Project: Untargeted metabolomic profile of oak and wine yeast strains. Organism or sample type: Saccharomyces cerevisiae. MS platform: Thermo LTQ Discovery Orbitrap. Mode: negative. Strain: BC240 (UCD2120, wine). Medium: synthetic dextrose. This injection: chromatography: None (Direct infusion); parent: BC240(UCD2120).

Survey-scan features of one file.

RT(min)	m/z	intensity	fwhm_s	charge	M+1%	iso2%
0.03	657.007	2.7e5	2	-	-	-
0.03	657.095	1.2e5	4	-	-	-
0.04	656.899	4.9e5	4	-	-	-
0.04	164.142	8.7e4	3	-	-	-
0.05	72.983	5.1e4	9	-	-	-
0.05	326.852	3.0e4	2	-	-	-
0.05	73.018	2.4e4	5	-	-	-
0.06	656.251	2.6e5	3	-	-	-
0.06	656.763	2.6e5	4	-	-	-
0.06	656.478	2.8e5	4	-	-	-
0.06	164.159	9.3e4	3	-	-	-
0.06	164.069	7.6e4	2	-	-	-
0.06	72.964	6.2e4	2	-	-	-
0.06	195.711	6.2e4	6	-	-	-
0.06	72.972	4.9e4	3	-	-	-
0.06	655.873	3.5e4	4	-	-	-
0.07	656.607	4.4e5	8	-	-	-
0.07	657.147	8.8e4	4	-	-	-
0.08	96.961	1.9e6	2	-	-	-
0.08	656.394	4.4e5	4	-	-	-
0.08	164.104	9.6e4	3	-	-	-
0.08	164.097	8.7e4	4	-	-	-
0.08	164.066	7.5e4	4	-	-	-
0.08	164.033	5.0e4	3	-	-	-
0.08	72.917	4.4e4	4	-	-	-
0.09	656.367	3.7e5	3	-	-	-
0.09	118.943	1.7e5	8	-	-	-
0.09	366.110	1.5e5	1	-	-	-
0.09	328.059	9.3e4	2	-	-	-
0.09	359.121	9.2e4	2	-	-	-
0.09	173.105	8.1e4	3	-	-	-
0.09	238.985	7.1e4	6	-	-	-
0.09	276.848	5.4e4	3	-	-	-
0.10	111.010	4.1e5	3	-	-	-
0.10	379.070	3.9e5	3	-	-	-
0.10	277.025	3.1e5	3	-	-	-
0.10	216.920	2.1e5	5	-	-	-
0.10	259.023	2.0e5	11	-	-	-
0.10	178.964	2.0e5	5	-	-	-
0.10	277.034	2.0e5	3	-	-	-
0.10	393.086	1.8e5	3	-	-	-
0.10	238.892	1.7e5	2	-	-	-
0.10	360.972	1.6e5	2	-	-	-
0.10	190.964	9.5e4	4	-	-	-
0.10	208.975	6.8e4	3	-	-	-
0.10	265.997	6.7e4	5	-	-	-
0.10	72.994	5.8e4	12	-	-	-
0.10	657.251	5.6e4	4	-	-	-
0.10	479.071	5.3e4	2	-	-	-
0.10	205.053	4.2e4	2	-	-	-
0.10	72.996	4.0e4	6	-	-	-
0.10	265.013	4.0e4	3	-	-	-
0.10	356.834	3.0e4	4	-	-	-
0.10	326.582	2.1e5	5	-	-	-
0.10	299.007	1.2e5	4	-	-	-
0.10	272.057	9.8e4	2	-	-	-
0.10	164.247	6.2e4	7	-	-	-
0.10	241.013	6.0e4	11	-	-	-
0.10	216.929	3.9e4	2	-	-	-
0.10	154.999	3.3e4	2	-	-	-
0.10	606.076	2.8e4	3	-	-	-
0.11	338.990	4.7e5	10	-	-	-
0.11	656.202	3.0e5	5	-	-	-
0.11	656.231	2.0e5	6	-	-	-
0.11	174.938	9.8e4	9	-	-	-
0.11	143.047	9.3e4	11	-	-	-
0.11	655.981	8.9e4	2	-	-	-
0.11	156.928	7.9e4	4	-	-	-
0.11	164.050	6.8e4	6	-	-	-
0.11	263.477	4.9e4	10	-	-	-
0.11	679.343	4.6e4	4	-	-	-
0.11	485.691	4.2e4	6	-	-	-
0.12	96.961	1.6e7	3	-	-	-
0.12	272.090	1.0e5	7	-	-	-
0.12	326.595	8.8e4	4	-	-	-
0.12	164.193	7.8e4	6	-	-	-
0.12	383.116	6.5e4	11	-	-	-
0.12	369.041	6.5e4	8	-	-	-
0.12	458.940	4.6e4	7	-	-	-
0.12	72.979	4.6e4	5	-	-	-
0.12	326.613	3.8e4	4	-	-	-
0.12	73.002	2.6e4	6	-	-	-
0.13	656.949	2.2e5	8	-	-	-
0.13	336.860	2.0e5	7	-	-	-
0.13	657.035	1.7e5	5	-	-	-
0.13	164.184	1.1e5	9	-	-	-
0.13	164.221	8.7e4	9	-	-	-
0.13	164.266	6.0e4	5	-	-	-
0.13	289.034	5.6e4	11	-	-	-
0.13	164.260	5.4e4	7	-	-	-
0.13	72.989	5.4e4	3	-	-	-
0.13	73.005	5.0e4	8	-	-	-
0.13	451.331	3.9e4	4	-	-	-
0.13	326.189	3.8e4	8	-	-	-
0.13	72.992	3.5e4	5	-	-	-
0.13	565.049	2.8e4	3	-	-	-
0.14	79.958	3.4e6	4	-	-	-
0.14	216.910	2.5e6	8	-	-	-
0.14	164.156	1.1e5	8	-	-	-
0.14	164.187	9.7e4	13	-	-	-
0.14	72.978	7.7e4	4	-	-	-
0.14	677.499	7.2e4	11	-	-	-
0.14	339.201	7.1e4	13	-	-	-
0.14	297.245	6.8e4	9	-	-	-
0.14	254.222	6.3e4	5	-	-	-
0.14	138.981	5.2e4	10	-	-	-
0.14	450.801	4.9e4	5	-	-	-
0.14	158.926	2.7e4	2	-	-	-
0.14	656.801	4.3e5	4	-	-	-
0.14	656.840	3.4e5	5	-	-	-
0.14	656.561	3.3e5	3	-	-	-
0.14	218.906	2.1e5	8	-	-	-
0.14	656.243	1.2e5	3	-	-	-
0.14	265.149	1.0e5	13	-	-	-
0.14	472.783	9.4e4	6	-	-	-
0.14	164.217	8.1e4	5	-	-	-
0.14	72.982	4.8e4	3	-	-	-
0.14	116.072	4.5e4	8	-	-	-
0.14	474.914	4.3e4	6	-	-	-
0.14	119.206	3.1e4	4	-	-	-
0.14	302.535	3.0e4	4	-	-	-
0.14	83.014	2.6e4	4	-	-	-
0.14	95.953	2.4e4	4	-	-	-
0.15	79.958	3.8e6	2	-	-	-
0.15	281.250	1.1e6	8	1	21	-
0.15	352.834	4.2e5	6	-	-	-
0.15	656.684	3.3e5	11	-	-	-
0.15	656.275	2.6e5	7	-	-	-
0.15	330.852	1.8e5	5	-	-	-
0.15	171.140	1.4e5	9	-	-	-
0.15	97.960	1.4e5	8	-	-	-
0.15	314.878	1.1e5	4	-	-	-
0.15	164.080	1.1e5	5	-	-	-
0.15	164.075	7.1e4	3	-	-	-
0.15	321.175	5.7e4	11	-	-	-
0.15	132.997	4.6e4	11	-	-	-
0.15	241.218	3.1e4	4	-	-	-
0.16	194.928	4.7e6	6	-	-	-
0.16	255.234	2.1e6	10	1	15	-
0.16	227.203	1.6e6	7	1	13	-
0.16	98.957	9.0e5	8	-	-	-
0.16	78.960	5.1e5	11	-	-	-
0.16	656.774	4.3e5	5	-	-	-
0.16	656.706	4.3e5	4	-	-	-
0.16	196.924	3.3e5	6	-	-	-
0.16	89.025	3.2e5	15	-	-	-
0.16	102.057	2.9e5	14	-	-	-
0.16	253.218	2.6e5	8	-	-	-
0.16	299.260	1.8e5	9	-	-	-
0.16	325.186	1.7e5	11	-	-	-
0.16	311.170	1.6e5	11	1	21	-
0.16	271.229	1.3e5	7	-	-	-
0.16	59.014	1.3e5	14	-	-	-
0.16	81.954	1.1e5	7	-	-	-
0.16	164.180	9.1e4	4	-	-	-
0.16	95.015	6.8e4	12	-	-	-
0.16	72.944	6.4e4	10	-	-	-
0.16	466.776	5.5e4	6	-	-	-
0.16	88.041	5.4e4	10	-	-	-
0.16	314.866	5.2e4	3	-	-	-
0.16	297.154	5.2e4	11	-	-	-
0.16	91.041	5.0e4	7	-	-	-
0.16	217.910	4.4e4	7	-	-	-
0.16	205.160	2.4e4	4	-	-	-
0.17	96.961	2.0e7	8	-	-	-
0.17	368.808	3.5e5	6	-	-	-
0.17	101.025	3.1e5	14	-	-	-
0.17	656.670	2.8e5	4	-	-	-
0.17	656.982	2.5e5	3	-	-	-
0.17	326.556	1.4e5	4	-	-	-
0.17	234.884	1.3e5	5	-	-	-
0.17	164.175	8.9e4	5	-	-	-
0.17	72.971	8.0e4	3	-	-	-
0.17	72.973	7.6e4	5	-	-	-
0.17	164.200	7.3e4	3	-	-	-
0.17	130.088	5.2e4	7	-	-	-
0.17	269.213	4.7e4	9	-	-	-
0.17	72.996	4.1e4	10	-	-	-
0.17	73.008	4.1e4	6	-	-	-
0.17	184.987	3.1e4	8	-	-	-
0.18	98.965	1.6e5	8	-	-	-
0.18	488.757	1.3e5	6	-	-	-
0.18	504.731	8.6e4	5	-	-	-
0.18	164.170	8.6e4	5	-	-	-
0.18	164.118	7.7e4	7	-	-	-
0.18	195.928	6.0e4	5	-	-	-
0.18	114.057	5.5e4	7	-	-	-
0.18	266.959	4.1e4	4	-	-	-
0.18	313.240	3.5e4	3	-	-	-
0.18	232.884	3.3e6	8	-	-	-
0.18	656.740	3.4e5	2	-	-	-
0.18	254.866	2.5e5	12	-	-	-
0.18	164.197	1.3e5	4	-	-	-
0.18	390.791	1.1e5	6	-	-	-
0.18	370.805	7.9e4	7	-	-	-
0.18	72.976	7.2e4	6	-	-	-
0.18	354.831	6.5e4	7	-	-	-
0.18	72.967	6.1e4	17	-	-	-
0.18	72.985	6.1e4	6	-	-	-
0.18	281.970	5.5e4	11	-	-	-
